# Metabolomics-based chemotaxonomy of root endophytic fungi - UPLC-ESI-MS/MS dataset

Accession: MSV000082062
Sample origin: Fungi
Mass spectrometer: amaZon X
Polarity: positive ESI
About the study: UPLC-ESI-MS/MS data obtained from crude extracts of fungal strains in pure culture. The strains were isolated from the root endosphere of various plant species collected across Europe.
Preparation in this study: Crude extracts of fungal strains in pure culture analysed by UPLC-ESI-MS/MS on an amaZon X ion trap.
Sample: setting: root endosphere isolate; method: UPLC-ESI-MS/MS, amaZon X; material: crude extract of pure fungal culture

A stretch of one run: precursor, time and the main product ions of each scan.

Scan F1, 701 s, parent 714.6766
Small peaks (below 10%): 309.9712, 313.2147, 366.0164, 622.4125, 623.4313, 638.4999, 666.3815, 694.6066, 695.4037, 696.5554, 696.7443. Mid-size peaks (10-40%): 641.3344. Big peaks (above 40% of base peak): 640.3752, 696.3708, 697.3267.

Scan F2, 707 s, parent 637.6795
Small peaks (below 10%): 467.3347, 494.3347, 511.9906, 538.2097, 601.3829, 604.1781, 610.5845. Mid-size peaks (10-40%): 283.2404, 292.9907, 303.1105, 335.1241, 337.1133, 338.1093, 358.0981, 359.9915, 382.0547, 406.7409, 441.0927, 541.4294. Big peaks (above 40% of base peak): 301.0152, 357.0147, 359.0816.

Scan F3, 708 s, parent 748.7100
Small peaks (below 10%): 271.8205, 353.0376, 387.9478, 388.9696, 414.1053, 435.8745, 462.9867, 512.0105, 592.4241, 598.3712, 599.1862, 657.3333, 658.2885, 672.3801, 674.3626, 675.3396, 701.3096. Mid-size peaks (10-40%): 461.9769, 511.0212, 591.3740, 700.3549. Big peaks (above 40% of base peak): 510.0446.

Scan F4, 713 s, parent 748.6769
Small peaks (below 10%): 353.1018, 433.9593, 461.8709, 462.1159, 467.0331, 487.1279, 511.9341, 554.2232, 575.5844, 599.2386, 604.3273, 607.1510, 622.1057, 676.4289, 700.3223, 701.1781, 729.1280, 732.2752. Mid-size peaks (10-40%): 344.0102, 510.9857, 591.5388. Big peaks (above 40% of base peak): 510.0517.

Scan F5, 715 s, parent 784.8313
Big peaks (above 40% of base peak): 327.7719, 484.9931, 501.1770, 503.1225, 504.1941, 504.8031, 522.1748, 529.1794, 530.2994, 541.2720, 613.2868, 629.5535, 641.5820, 701.2682, 701.6199, 702.0864, 705.5220, 722.3615, 758.3655, 766.3547, 767.4306, 767.7637.

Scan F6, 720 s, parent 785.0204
Mid-size peaks (10-40%): 466.7102, 502.0219, 508.1541, 530.2719, 547.1157, 703.1389, 704.9905, 750.2710, 765.8696, 767.5295, 768.3052, 783.5005. Big peaks (above 40% of base peak): 501.1245, 527.1788, 701.1395, 704.0532, 722.4597, 736.7309, 738.3308, 739.2784, 765.2434, 766.4838.

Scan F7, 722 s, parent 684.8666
Small peaks (below 10%): 282.0527, 426.1604, 630.5063, 648.6044, 649.4318. Mid-size peaks (10-40%): 668.6021. Big peaks (above 40% of base peak): 666.6173, 667.5936.

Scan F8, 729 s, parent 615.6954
Mid-size peaks (10-40%): 199.0548, 269.0464, 281.9910, 317.1884, 335.0192, 337.0856, 339.0674, 413.0706, 449.2579, 489.2397, 490.1554, 503.1069, 505.1901, 506.2435, 523.3273, 524.3081, 541.4057, 559.1833, 579.2513, 597.0999. Big peaks (above 40% of base peak): 597.3720, 598.4420.

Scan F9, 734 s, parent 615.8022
Small peaks (below 10%): 513.1780, 519.2264. Mid-size peaks (10-40%): 196.9583, 226.9593, 288.0219, 303.2064, 366.0226, 425.3238, 429.1469, 463.0767, 503.1672, 505.4915, 531.3532, 535.2115, 541.2260, 542.2570, 596.4561, 597.4385, 599.2842. Big peaks (above 40% of base peak): 523.2573, 597.3069, 598.3785.

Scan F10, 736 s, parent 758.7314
Mid-size peaks (10-40%): 369.9603, 464.1277, 649.2108. Big peaks (above 40% of base peak): 211.0847, 400.9881, 450.9905, 477.9686, 501.1689, 502.2619, 617.3757, 618.4657, 659.3322, 671.3149, 675.3769, 676.8527, 677.2054, 678.0865, 696.4779, 722.3665, 739.1691, 740.9373, 742.4305.

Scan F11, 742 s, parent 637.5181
Mid-size peaks (10-40%): 247.9564, 249.0386, 266.8969, 281.0391, 300.9238, 334.9911, 351.8970, 357.2728, 358.1022, 359.0328, 451.9070, 505.1467, 512.8969, 557.0535, 592.1785, 600.2092, 609.1155, 611.1157, 620.2320. Big peaks (above 40% of base peak): 337.1334, 356.9868, 620.4756.

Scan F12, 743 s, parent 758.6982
Mid-size peaks (10-40%): 432.8674, 475.1497, 478.0306, 499.0534, 502.1244, 503.1464, 504.2411, 517.1878, 545.1396, 547.3207, 585.4850, 599.2610, 602.3645, 676.2369, 739.3168, 756.5412. Big peaks (above 40% of base peak): 501.1741, 671.4388, 672.5259, 673.4825, 675.2722, 741.3515.

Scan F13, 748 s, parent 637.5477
Mid-size peaks (10-40%): 209.0534, 220.9284, 229.0221, 310.9592, 358.8996, 412.9278, 414.9595, 425.0218, 536.1154, 575.8655, 582.1467, 609.2698. Big peaks (above 40% of base peak): 282.9339, 301.0029, 307.0852, 356.9955, 359.1324, 359.8351, 553.2848, 564.9907, 619.1406, 621.3587.

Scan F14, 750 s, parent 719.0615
Small peaks (below 10%): 334.0268, 348.9841, 397.0702, 435.1198, 441.0051, 461.1062, 461.8977, 497.0832, 536.0850, 543.2166, 579.3110, 627.5872, 629.2720, 645.2888, 659.3350, 687.3525, 701.3681. Mid-size peaks (10-40%): 465.0813, 578.4163, 700.2422. Big peaks (above 40% of base peak): 576.4250, 577.3835.

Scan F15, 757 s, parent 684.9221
Small peaks (below 10%): 282.0951, 630.6152, 649.3751, 649.5964, 666.9209, 668.5153. Mid-size peaks (10-40%): 648.5540. Big peaks (above 40% of base peak): 666.5788, 667.5361.

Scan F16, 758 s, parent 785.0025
Mid-size peaks (10-40%): 388.0436, 490.2407, 495.2101, 503.1684, 600.3170, 605.3291, 625.4680, 685.2725, 699.3716, 719.8981, 767.7296, 783.3271. Big peaks (above 40% of base peak): 233.9281, 501.1609, 502.1458, 504.9544, 527.2679, 529.2358, 599.4247, 641.5889, 697.4811, 722.4624.

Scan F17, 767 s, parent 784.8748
Mid-size peaks (10-40%): 500.0828, 500.9514, 503.0452, 505.0424, 527.0855, 527.2848, 625.4476, 645.4908, 725.4788, 730.4301, 766.1553, 767.4044, 768.4070. Big peaks (above 40% of base peak): 501.2738, 502.1749, 530.2321, 531.1965, 533.2544, 599.3031, 699.4454, 722.4751, 739.5829.

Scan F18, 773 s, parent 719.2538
Small peaks (below 10%): 353.0806, 416.1124, 436.0531, 462.0402, 463.0370, 466.1694, 555.0536, 578.6310, 582.2828, 583.2133, 630.3683, 674.3152, 699.4759, 701.4274. Mid-size peaks (10-40%): 464.9790, 537.2097, 575.4427, 578.3862, 579.4776. Big peaks (above 40% of base peak): 276.9430, 576.3672, 577.3753.

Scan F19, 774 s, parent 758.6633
Mid-size peaks (10-40%): 320.9849, 394.0471, 424.4905, 475.9482, 477.1156, 502.1609, 503.0945, 504.2760, 516.2100, 531.3172, 577.4308, 597.1980, 599.4274, 600.3115, 615.2410, 668.3630, 672.4216, 673.4560, 742.4966. Big peaks (above 40% of base peak): 501.1918, 671.4732, 741.4638.

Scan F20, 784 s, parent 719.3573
Small peaks (below 10%): 282.8345, 362.8248, 461.2595, 489.2003, 637.1052, 638.9286, 674.4283, 693.3032, 699.2811. Mid-size peaks (10-40%): 276.8682, 496.3030, 575.4108, 579.3621, 581.5237, 583.2516, 587.1875, 636.5485, 700.4373. Big peaks (above 40% of base peak): 576.4229, 577.4448, 578.3654, 717.3388.

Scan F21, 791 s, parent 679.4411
Mid-size peaks (10-40%): 237.0171, 299.1482, 451.0232, 461.8701, 494.0844, 523.3344, 577.1780, 581.3037, 590.7119, 598.2410, 599.1152, 619.4449, 635.3558, 662.3032, 663.2379, 677.3038. Big peaks (above 40% of base peak): 421.0328, 465.1285, 465.9820, 467.0632, 619.3400, 620.3740.

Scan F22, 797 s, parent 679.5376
Mid-size peaks (10-40%): 418.9635, 437.9279, 466.0534, 466.9930, 486.8659, 525.0531, 613.2410, 639.3032. Big peaks (above 40% of base peak): 234.9277, 337.2404, 339.9908, 465.2952, 477.0233, 534.1793, 537.1487, 582.2719, 596.9628, 597.1453, 605.0231, 619.3539, 633.2090, 661.2751.

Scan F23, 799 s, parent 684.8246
Small peaks (below 10%): 235.7720, 270.9423, 282.1891, 630.5864, 648.5390, 649.6302, 655.3032, 665.3137, 668.7014. Mid-size peaks (10-40%): 667.5150, 667.7114. Big peaks (above 40% of base peak): 666.5979.

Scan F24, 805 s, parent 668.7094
Small peaks (below 10%): 232.9904, 238.9595, 292.9280, 312.1343, 312.2728, 337.9280, 386.1879, 393.0219, 416.9930, 436.1161, 456.4289, 484.8675, 524.1469, 528.0219, 556.1782, 581.6780, 610.3967, 633.1504, 649.7100. Mid-size peaks (10-40%): 284.1371. Big peaks (above 40% of base peak): 283.1458, 311.1398.

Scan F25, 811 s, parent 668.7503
Mid-size peaks (10-40%): 298.8340, 302.8035, 311.3575, 332.9901, 387.0844, 391.0576, 412.1834, 425.0220, 524.2722, 548.9602, 558.0220, 610.2094, 621.4913, 622.7742, 623.2427, 642.1787, 651.4280. Big peaks (above 40% of base peak): 212.8654, 283.1895, 311.0877, 587.0741, 598.0844.

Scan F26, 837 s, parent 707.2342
Small peaks (below 10%): 426.0224, 519.2087, 564.4267, 607.6158, 660.2715, 663.1772. Mid-size peaks (10-40%): 290.0843, 329.2406, 350.8058, 563.6149, 567.2718, 625.7090, 627.1785, 649.2089, 649.5884, 656.9907, 674.1186, 688.4800, 693.2337. Big peaks (above 40% of base peak): 623.3443, 626.2585, 647.2094.

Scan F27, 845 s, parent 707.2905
Small peaks (below 10%): 314.9875, 623.4255. Mid-size peaks (10-40%): 394.1767, 416.8975, 449.9665, 575.3361, 643.4904, 649.4270, 663.3649, 691.1641. Big peaks (above 40% of base peak): 368.1147, 564.2130, 587.2406, 611.3033, 674.1471, 688.4594, 705.4429.

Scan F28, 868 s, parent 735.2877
Small peaks (below 10%): 504.1506, 515.1570, 635.4050, 636.2294, 733.4952. Mid-size peaks (10-40%): 385.1427, 386.0818, 501.2098, 501.9189, 519.1007, 520.1027, 521.1876, 533.8975, 653.0099, 653.2472, 653.6185, 653.8415, 655.1583, 655.4800, 731.3972. Big peaks (above 40% of base peak): 502.1576, 654.2538.

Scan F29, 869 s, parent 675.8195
Small peaks (below 10%): 254.8030, 389.8970, 419.0861, 511.9279, 555.2087, 595.0212, 658.1773. Mid-size peaks (10-40%): 265.0533, 419.9723, 481.1968, 535.4600, 541.3942, 542.1304, 600.1786, 656.4913, 657.4075, 659.2091. Big peaks (above 40% of base peak): 388.9462, 418.9617, 541.1636, 630.3127, 657.2729.

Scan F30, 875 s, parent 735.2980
Mid-size peaks (10-40%): 226.8968, 379.8347, 424.9966, 425.1165, 452.1153, 474.1780, 502.1261, 519.1577, 519.4637, 520.1162, 653.9594, 669.8337, 705.4904, 717.5585. Big peaks (above 40% of base peak): 344.9600, 386.1754, 483.1729, 521.3344, 593.4922, 652.1155, 654.2572, 700.4285.

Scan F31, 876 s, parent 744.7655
Small peaks (below 10%): 551.2368, 608.3361, 609.2383. Mid-size peaks (10-40%): 607.2588, 665.3370. Big peaks (above 40% of base peak): 663.3789, 664.3195.

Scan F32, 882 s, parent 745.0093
Small peaks (below 10%): 554.2718, 607.0100, 609.3177, 662.9630, 663.8966, 666.2718, 675.3267, 676.4001, 741.3970. Mid-size peaks (10-40%): 607.3367, 608.2573, 665.3238. Big peaks (above 40% of base peak): 663.3425, 664.3556.

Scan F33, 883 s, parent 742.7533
Small peaks (below 10%): 608.2254, 663.8137, 675.2418. Mid-size peaks (10-40%): 607.2749, 664.3334. Big peaks (above 40% of base peak): 663.3519.

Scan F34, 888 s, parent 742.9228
Small peaks (below 10%): 608.2335, 665.3978. Mid-size peaks (10-40%): 607.2979. Big peaks (above 40% of base peak): 663.3587, 664.3600.

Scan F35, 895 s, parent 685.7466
Small peaks (below 10%): 345.8862. Mid-size peaks (10-40%): 347.0523, 404.9287, 549.3376, 598.2099, 602.3348, 616.4238. Big peaks (above 40% of base peak): 514.3027, 603.0569, 684.2401.

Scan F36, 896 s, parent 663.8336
Small peaks (below 10%): 370.8344, 406.9906, 451.0531, 462.9629, 495.0204, 496.2364, 497.0230, 533.1780, 548.4285, 551.4962, 552.2465, 552.6556, 553.2361, 579.9896, 580.8659, 606.7725, 608.7069, 609.0862. Mid-size peaks (10-40%): 552.1530, 608.2383. Big peaks (above 40% of base peak): 551.1901, 607.3105.

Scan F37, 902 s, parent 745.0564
Small peaks (below 10%): 443.0220, 460.0858, 460.9282, 547.6218, 572.2175, 603.5052, 604.3594, 609.1716, 610.0538, 610.3379, 663.7264, 665.0569, 665.6341, 667.3676, 675.4266. Mid-size peaks (10-40%): 547.1962, 603.3745, 608.1976, 663.4054, 666.4275. Big peaks (above 40% of base peak): 664.3479, 665.3275.

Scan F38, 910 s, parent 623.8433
Small peaks (below 10%): 202.9264, 483.3647, 539.0521, 540.2735, 563.3541, 576.9567. Mid-size peaks (10-40%): 271.1148, 302.9270, 408.9334, 424.8964, 425.1003, 428.9909, 443.1781, 498.2397, 608.8030. Big peaks (above 40% of base peak): 315.7888, 330.2095, 332.9305, 367.0799.

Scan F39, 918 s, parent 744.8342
Small peaks (below 10%): 239.0518, 376.0534, 476.3343, 547.3326, 548.1784, 609.3657, 661.4901, 725.6158, 736.2708. Mid-size peaks (10-40%): 271.9594, 447.1156, 489.0139, 507.2097, 608.3187, 660.9277, 663.3035, 667.3467. Big peaks (above 40% of base peak): 603.4274, 664.3588, 665.3536.

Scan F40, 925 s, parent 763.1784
Small peaks (below 10%): 412.7883, 414.1446, 530.9768, 531.2206, 543.2938, 545.0649, 546.1784, 546.7839, 547.8230, 561.1407, 663.2922, 680.6199, 683.0608, 683.3428. Mid-size peaks (10-40%): 413.1490, 530.2255, 548.2211, 681.9392, 682.3466. Big peaks (above 40% of base peak): 529.2362, 547.2725, 681.2996.

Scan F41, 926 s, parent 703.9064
Small peaks (below 10%): 284.9595, 376.8967, 563.1160, 563.5259, 668.5212, 672.6476. Mid-size peaks (10-40%): 389.1046, 389.8030, 390.0205, 407.2110, 519.0540, 552.1470, 564.2440, 620.2722, 685.2666, 685.4436, 686.4283. Big peaks (above 40% of base peak): 388.8816, 418.9481, 569.3082, 570.1964, 673.5220.

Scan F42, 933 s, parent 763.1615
Mid-size peaks (10-40%): 330.9905, 413.0685, 506.8969, 529.1467, 531.1456, 547.0972, 548.2936, 549.2739, 591.3340, 613.4281, 622.3030, 643.2717, 643.5262, 681.1448, 682.3016, 682.4999. Big peaks (above 40% of base peak): 530.0275, 530.2692, 547.3226, 664.2721, 681.8967, 683.2579.

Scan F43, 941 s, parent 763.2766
Small peaks (below 10%): 529.3363, 544.2671, 547.1321, 560.9709, 561.8245, 562.2358, 682.9458, 684.4924, 758.5424. Mid-size peaks (10-40%): 683.3123. Big peaks (above 40% of base peak): 681.3669, 682.3168.

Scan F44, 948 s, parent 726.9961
Small peaks (below 10%): 413.1528, 543.0911, 545.1991, 547.2621, 548.2515, 561.2115, 664.2085, 680.6746, 683.1531, 683.4272. Mid-size peaks (10-40%): 663.2017. Big peaks (above 40% of base peak): 681.3670, 682.3480.

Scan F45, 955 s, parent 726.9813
Small peaks (below 10%): 258.8989, 286.8342, 411.1154, 413.1156, 427.0526, 464.3786, 471.2737, 545.2097, 555.3668, 561.1769, 562.0988, 641.1476, 644.9020, 655.1461, 691.2402. Mid-size peaks (10-40%): 264.2119, 393.0216, 497.2123, 653.5531, 680.8448, 682.2748. Big peaks (above 40% of base peak): 681.2963.

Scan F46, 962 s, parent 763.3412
Small peaks (below 10%): 333.0844, 437.3654, 480.1166, 482.0824, 482.3073, 500.2411, 501.1465, 643.5849, 664.3382, 666.4653, 680.8747, 681.1395, 682.5419, 684.2798, 684.4312. Mid-size peaks (10-40%): 483.1155, 681.7429, 683.3682, 729.5219. Big peaks (above 40% of base peak): 682.1235, 682.2966.

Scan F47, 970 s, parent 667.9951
Small peaks (below 10%): 586.8867, 589.3459. Mid-size peaks (10-40%): 588.3197. Big peaks (above 40% of base peak): 586.3291, 587.3193.

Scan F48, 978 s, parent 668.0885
Small peaks (below 10%): 259.0217, 280.8972, 586.5760, 587.7417, 589.2651, 589.6525, 624.3030, 666.5544. Mid-size peaks (10-40%): 586.2311, 588.3214. Big peaks (above 40% of base peak): 587.3047.

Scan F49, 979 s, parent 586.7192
Small peaks (below 10%): 418.0836, 476.0622, 532.1467. Mid-size peaks (10-40%): 475.0728. Big peaks (above 40% of base peak): 474.1281, 530.1599, 531.1812.

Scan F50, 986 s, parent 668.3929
Small peaks (below 10%): 589.2922. Mid-size peaks (10-40%): 226.9898, 330.8961, 390.9904, 416.9901, 511.1781, 537.0208, 586.3916, 586.8677, 588.4143, 599.6465, 601.2703. Big peaks (above 40% of base peak): 286.9902, 418.9282, 420.9285, 426.2103, 501.2719, 529.4908, 587.1040, 587.2490, 588.0594, 641.8657.

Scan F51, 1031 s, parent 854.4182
Small peaks (below 10%): 249.1157, 276.0843, 452.0846, 502.1156, 573.4587, 575.2762, 577.3575, 599.5444, 600.3370, 710.3655, 722.7402, 818.4694, 835.6236, 852.6782. Mid-size peaks (10-40%): 571.2347, 573.3098, 574.3020, 575.4770, 598.3640, 599.3533, 808.5067. Big peaks (above 40% of base peak): 597.4069.

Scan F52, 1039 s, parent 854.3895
Mid-size peaks (10-40%): 393.3028, 465.0215, 573.1181, 595.2718, 697.8373, 727.4901, 738.9601, 797.6786. Big peaks (above 40% of base peak): 369.3685, 572.1789, 574.3341, 597.2303, 597.4263, 598.4266, 599.3978, 714.4288, 723.4597, 726.4293, 772.3343, 792.3439, 806.3654, 824.0282.

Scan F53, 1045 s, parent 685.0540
Small peaks (below 10%): 282.1320, 456.2812, 649.6361, 668.5901. Mid-size peaks (10-40%): 648.6237. Big peaks (above 40% of base peak): 666.6330, 667.5737.

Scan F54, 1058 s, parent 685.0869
Small peaks (below 10%): 301.0534, 384.2836, 385.0532, 574.8782, 649.4286, 666.0888. Mid-size peaks (10-40%): 648.5741, 667.7186, 668.5515. Big peaks (above 40% of base peak): 666.6375, 667.4978.
